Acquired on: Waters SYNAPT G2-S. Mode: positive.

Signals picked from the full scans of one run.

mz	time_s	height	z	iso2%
126.0916	446	1.2e3	-	-
124.0247	446	1.1e3	-	-
160.9017	446	9.8e2	-	-
256.9640	446	9.3e2	-	-
104.0531	446	8.9e2	-	-
149.0237	446	4.6e2	-	-
166.0345	446	3.4e2	-	-
240.1085	449	6.5e3	-	-
439.0995	457	2.3e3	-	-
201.9338	462	7.3e3	-	-
282.0671	462	5.3e3	-	-
522.3572	462	5.1e2	-	-
433.2466	466	4.0e3	-	-
588.3235	466	5.5e2	-	-
819.0219	466	4.8e2	-	-
523.0459	471	7.4e3	-	-
273.0174	471	7.1e3	-	-
415.9994	471	6.8e3	-	-
664.0320	471	6.6e3	-	-
244.1114	471	4.2e3	-	-
415.0050	471	3.5e3	-	-
601.5241	471	2.3e3	-	-
525.0409	471	1.8e3	-	-
184.0907	471	1.7e3	-	-
110.0077	471	1.4e3	-	-
303.2311	471	1.1e3	-	-
417.9943	471	1.1e3	-	-
108.9958	471	1.0e3	-	-
290.9777	471	7.8e2	-	-
634.3133	474	7.3e3	1	-
400.0213	474	2.8e3	-	-
168.1493	474	2.5e3	-	-
385.2803	474	2.0e3	-	-
127.0209	474	1.9e3	-	-
311.1307	474	1.6e3	-	-
782.5632	474	1.3e3	-	-
290.2075	474	1.1e3	-	-
399.0205	474	9.9e2	-	-
562.3133	474	8.7e2	-	-
815.0194	474	7.1e2	-	-
505.2753	474	5.5e2	-	-
157.0973	478	4.2e3	-	-
444.1616	478	4.2e3	-	-
439.0994	478	1.8e3	-	-
124.0871	478	1.2e3	-	-
428.1888	478	1.1e3	-	-
829.0048	478	7.7e2	-	-
163.9690	482	7.2e3	-	-
233.0628	482	4.8e3	-	-
495.9251	482	4.2e3	-	-
511.8988	482	4.1e3	-	-
366.9003	482	2.4e3	-	-
479.9511	482	2.3e3	-	-
203.9312	482	2.2e3	-	-
212.1028	482	2.0e3	-	-
203.1390	482	9.7e2	-	-
762.2077	482	5.4e2	-	-
833.0097	486	4.9e3	1	34
332.9558	486	4.2e3	-	-
169.9861	486	3.7e3	-	-
144.0480	486	3.7e3	-	-
122.0717	486	3.7e3	-	-
473.9347	486	3.6e3	-	-
489.9085	486	2.7e3	-	-
174.1129	486	2.0e3	-	-
294.9998	486	1.8e3	-	-
457.9597	486	1.7e3	-	-
598.9489	486	1.6e3	-	-
350.9269	486	1.6e3	-	-
376.1007	486	1.6e3	-	-
723.9652	486	1.4e3	-	-
265.1122	486	1.4e3	-	-
326.9444	486	1.4e3	-	-
247.0516	486	1.3e3	-	-
571.2726	486	6.4e2	-	-
795.0561	491	7.3e3	1	-
118.0655	491	6.3e3	-	-
813.0262	491	6.1e3	-	-
848.9826	491	4.6e3	-	-
160.0969	491	4.3e3	-	-
435.9805	491	4.1e3	-	-
451.9540	491	3.2e3	-	-
361.1381	491	3.1e3	-	-
701.9828	491	2.4e3	-	-
817.0358	491	2.2e3	-	-
201.1600	491	2.1e3	-	-
641.2899	491	1.9e3	-	-
240.1020	491	1.8e3	-	-
560.9952	491	1.7e3	-	-
316.9828	491	1.4e3	-	-
688.0080	491	1.2e3	-	-
187.9574	491	1.2e3	-	-
423.2575	491	1.0e3	-	-
845.5002	491	9.6e2	-	-
346.3101	491	7.5e2	-	-
703.9825	491	5.7e2	-	-
686.0100	495	3.7e3	-	-
827.0009	495	3.0e3	1	39
144.1388	495	2.9e3	-	-
134.1179	495	2.5e3	-	-
326.9394	495	2.2e3	-	-
310.9750	495	1.9e3	-	-
666.3307	495	1.2e3	-	-
664.0302	499	6.5e3	1	34
148.0041	499	6.0e3	-	-
541.0159	499	4.4e3	-	-
209.0951	499	3.1e3	-	-
273.0049	499	2.8e3	-	-
609.2685	499	2.4e3	-	-
290.9891	499	2.3e3	-	-
455.2825	499	2.2e3	-	-
165.9753	499	2.2e3	-	-
797.8987	499	1.7e3	-	-
112.1125	499	1.6e3	-	-
129.1389	499	1.6e3	-	-
374.2306	499	1.0e3	-	-
132.1023	503	5.8e3	-	-
294.1532	503	4.7e3	-	-
110.0605	503	4.4e3	-	-
233.1492	503	4.0e3	-	-
796.9024	503	3.7e3	1	-
312.1623	503	2.9e3	-	-
143.1181	503	2.9e3	-	-
812.0304	503	2.8e3	-	-
835.2372	503	2.0e3	-	-
383.2274	503	1.7e3	-	-
758.5665	503	1.2e3	-	-
496.3380	507	5.8e3	1	-
308.2172	507	5.3e3	-	-
448.2569	507	4.4e3	-	-
158.0813	507	4.4e3	-	-
571.8345	507	4.2e3	2	-
212.1283	507	3.8e3	-	-
255.2175	507	3.3e3	-	-
375.2229	507	3.0e3	-	-
344.0324	507	2.8e3	-	-
520.3359	507	2.7e3	-	-
170.0806	507	2.6e3	-	-
797.0521	507	2.5e3	-	-
201.0874	507	2.4e3	-	-
309.1657	507	2.4e3	-	-
128.0705	507	2.3e3	-	-
482.1996	507	2.2e3	-	-
524.3680	507	2.2e3	-	-
469.0476	507	2.1e3	-	-
423.2336	507	2.1e3	-	-
123.0549	507	2.1e3	-	-
421.1825	507	2.0e3	-	-
155.1182	507	1.8e3	-	-
268.2629	507	1.7e3	-	-
568.3360	507	1.6e3	-	-
232.1178	507	1.4e3	-	-
144.0657	512	7.4e3	-	-
797.4081	512	6.3e3	-	-
835.3702	512	5.0e3	-	-
503.3172	512	4.9e3	1	-
292.1173	512	3.6e3	-	-
126.0552	512	2.0e3	-	-
185.0930	512	2.0e3	-	-
341.1218	512	1.8e3	-	-
217.1183	512	1.8e3	-	-
438.1750	512	1.7e3	-	-
453.2079	512	1.4e3	-	-
332.2169	512	1.1e3	-	-
220.1173	515	7.1e3	-	-
408.2322	515	5.9e3	-	-
395.0938	515	5.5e3	-	-
282.1542	515	4.9e3	-	-
610.2575	515	4.9e3	-	-
184.0734	515	4.7e3	-	-
371.1319	515	3.9e3	-	-
407.0750	515	3.4e3	-	-
243.0949	515	3.1e3	-	-
340.2222	515	3.1e3	-	-
366.0939	515	3.0e3	-	-
173.0925	515	2.9e3	-	-
456.1836	515	2.7e3	-	-
350.1203	515	2.6e3	-	-
197.0919	515	1.6e3	-	-
544.3352	515	1.5e3	-	-
199.1082	515	1.2e3	-	-
534.2943	520	5.6e3	-	-
291.0689	520	5.0e3	-	-
391.0996	520	4.9e3	-	-
430.3008	520	4.3e3	-	-
162.0765	520	3.3e3	-	-
518.3167	520	2.7e3	-	-
140.0695	520	2.7e3	-	-
328.2220	520	2.3e3	-	-
246.0953	520	2.0e3	-	-
264.1240	520	1.5e3	-	-
187.1446	520	1.4e3	-	-
192.1229	524	6.6e3	-	-
649.3325	524	6.3e3	-	-
472.2857	524	5.8e3	-	-
171.1493	524	5.6e3	-	-
234.1330	524	5.5e3	-	-
641.3453	524	3.3e3	-	-
227.1021	524	3.2e3	-	-
213.1232	524	2.9e3	-	-
342.1117	524	2.7e3	-	-
567.3843	524	2.5e3	-	-
182.0925	524	2.2e3	-	-
228.1174	524	2.1e3	-	-
505.7738	524	1.9e3	2	-
194.1174	524	1.9e3	-	-
310.1746	524	1.6e3	-	-
258.2792	524	1.3e3	-	-
130.0502	529	5.2e3	-	-
240.2319	529	4.4e3	-	-
249.1337	529	2.9e3	-	-
230.2479	529	2.0e3	-	-
169.1337	529	1.8e3	-	-
687.2001	529	1.5e3	-	-
228.0799	533	7.5e3	-	-
230.1579	533	6.4e3	-	-
165.0093	533	5.8e3	-	-
100.0220	533	5.8e3	-	-
370.0991	533	5.0e3	-	-
197.0614	533	4.5e3	-	-
125.0172	533	2.1e3	-	-
277.0946	533	2.1e3	-	-
113.1077	533	2.1e3	-	-
226.0597	533	1.9e3	-	-
243.0925	533	1.3e3	-	-
181.9863	533	1.2e3	-	-
117.0550	536	7.0e3	-	-
208.9780	536	6.4e3	-	-
171.0222	536	6.2e3	-	-
201.1178	536	4.5e3	-	-
290.0328	536	3.7e3	-	-
255.0913	536	3.1e3	-	-
376.9761	536	3.1e3	-	-
451.1322	536	2.9e3	-	-
141.0119	536	2.2e3	-	-
308.0912	536	1.9e3	-	-
194.0144	536	1.1e3	-	-
225.1237	541	3.1e3	-	-
196.0960	541	2.7e3	-	-
731.3964	541	1.9e3	3	-
226.1803	541	1.6e3	-	-
341.0169	541	1.5e3	-	-
612.1778	541	1.5e3	-	-
572.3059	541	1.4e3	-	-
208.1692	545	5.1e3	-	-
355.0695	545	3.4e3	-	-
281.0498	545	2.9e3	-	-
283.1212	545	2.8e3	-	-
492.2571	545	1.9e3	-	-
429.0881	545	1.6e3	-	-
348.0693	545	1.2e3	-	-
195.9941	550	7.4e3	-	-
246.9330	550	6.2e3	-	-
534.2948	550	5.1e3	-	-
381.2502	550	3.9e3	-	-
207.0235	550	3.5e3	-	-
321.1305	550	2.0e3	-	-
409.1818	550	1.7e3	-	-
453.2093	550	1.4e3	-	-
326.3766	550	1.2e3	-	-
779.1483	554	4.6e3	-	-
234.0427	554	4.3e3	-	-
311.9098	554	4.0e3	-	-
780.1462	554	3.8e3	-	-
203.9314	554	3.6e3	-	-
409.2809	554	2.1e3	-	-
365.1561	554	1.9e3	-	-
796.5218	554	1.5e3	-	-
483.2189	554	1.3e3	-	-
592.6079	558	6.8e3	-	-
156.0422	558	3.2e3	-	-
646.5744	558	2.7e3	-	-
690.5837	558	2.7e3	-	-
844.5266	558	2.3e3	-	-
279.1100	558	2.0e3	-	-
160.9014	558	1.9e3	-	-
267.1101	558	1.9e3	-	-
606.6413	562	3.7e3	-	-
706.6168	562	3.0e3	-	-
222.8233	562	2.7e3	-	-
824.6449	562	2.3e3	-	-
468.7289	566	7.0e3	-	-
168.0323	566	5.4e3	-	-
163.9776	566	4.6e3	-	-
704.6165	566	3.9e3	-	-
650.6482	566	3.5e3	-	-
750.6222	566	1.5e3	-	-
566.7056	571	7.5e3	-	-
764.6559	571	6.9e3	-	-
808.6643	571	6.1e3	-	-
388.8591	571	5.6e3	-	-
648.6518	571	5.5e3	-	-
722.7251	571	5.4e3	-	-
626.7458	571	5.2e3	-	-
528.7691	571	4.7e3	-	-
664.6834	571	4.2e3	-	-
568.7040	571	4.1e3	-	-
430.7926	571	3.8e3	-	-
292.8815	571	3.7e3	-	-
249.0032	571	3.7e3	-	-
724.7208	571	3.6e3	-	-
670.7560	571	3.5e3	-	-
189.9071	571	3.4e3	-	-
825.6354	571	3.1e3	1	-
766.6585	571	3.1e3	-	-
151.9511	571	2.9e3	-	-
710.6906	571	2.9e3	-	-
802.5923	571	2.9e3	-	-
572.7782	571	2.4e3	-	-
612.7141	571	2.3e3	-	-
376.8254	571	2.1e3	-	-
474.8011	571	1.9e3	-	-
797.6113	571	1.6e3	-	-
416.7597	571	1.5e3	-	-
570.7016	571	1.3e3	-	-
628.7445	571	1.3e3	-	-
192.9062	574	5.2e3	-	-
488.8353	574	4.4e3	-	-
775.6513	574	4.3e3	-	-
777.6483	574	4.3e3	-	-
584.8162	574	3.2e3	-	-
390.8578	574	2.9e3	-	-
786.7054	574	2.2e3	-	-
755.6840	574	1.9e3	-	-
815.5864	574	1.7e3	-	-
351.0678	579	2.5e3	-	-
735.6440	579	1.4e3	-	-
372.7507	583	6.7e3	-	-
508.6638	583	6.2e3	-	-
552.6724	583	5.3e3	-	-
510.6625	583	4.1e3	-	-
137.0464	583	3.5e3	-	-
608.6397	583	3.3e3	-	-
359.9904	588	1.6e3	-	-
246.0969	592	1.5e3	-	-
781.1479	592	1.2e3	-	-
240.2682	592	1.0e3	-	-
236.0584	595	6.0e3	-	-
320.0740	595	3.0e3	-	-
409.1819	595	1.5e3	-	-
321.1306	595	1.3e3	-	-
688.1989	595	1.3e3	-	-
835.3593	595	1.3e3	-	-
395.1660	595	9.6e2	-	-
241.1543	600	5.2e3	-	-
279.6851	600	4.8e3	-	-
381.2506	600	3.4e3	-	-
192.1233	600	2.5e3	-	-
283.0615	600	1.7e3	-	-
754.7840	600	1.7e3	-	-
365.1568	600	1.4e3	-	-
780.1512	600	1.2e3	-	-
486.5001	600	7.4e2	-	-
497.2353	600	6.6e2	-	-
183.0879	604	3.8e3	-	-
610.1821	604	3.0e3	-	-
755.2799	604	2.6e3	-	-
307.0428	604	1.8e3	-	-
409.2814	604	1.7e3	-	-
458.4700	604	1.6e3	-	-
341.0162	604	1.5e3	-	-
230.2481	604	1.4e3	-	-
120.1025	604	1.4e3	-	-
536.1632	604	9.3e2	-	-
453.2086	604	9.2e2	-	-
585.1390	609	6.7e3	-	-
326.3776	609	1.1e3	-	-
216.1225	612	6.1e3	-	-
266.1225	612	5.0e3	-	-
691.2757	612	4.2e3	-	-
230.0955	612	3.8e3	-	-
186.1061	612	3.8e3	-	-
527.2435	612	3.5e3	-	-
178.1076	612	3.3e3	-	-
290.0631	612	2.4e3	-	-
429.0869	612	1.1e3	-	-
249.1339	612	1.1e3	-	-
124.0872	617	7.4e3	-	-
283.1211	617	6.3e3	-	-
170.0926	617	5.5e3	-	-
511.2964	617	4.8e3	2	-
213.1231	617	4.6e3	-	-
304.1975	617	4.0e3	-	-
538.2055	617	3.7e3	-	-
234.0966	617	3.3e3	-	-
171.0768	617	3.2e3	-	-
265.1113	617	2.7e3	-	-
356.0864	617	2.6e3	-	-
184.0907	617	2.3e3	-	-
762.2194	617	2.2e3	-	-
350.2280	617	2.1e3	-	-
280.1872	617	1.9e3	-	-
308.2171	617	1.9e3	-	-
188.1763	617	1.4e3	-	-
274.1869	621	4.9e3	-	-
122.0715	621	1.7e3	-	-
836.2316	621	1.5e3	-	-
246.1815	621	1.5e3	-	-
248.1494	621	1.5e3	-	-
825.0369	625	7.1e3	-	-
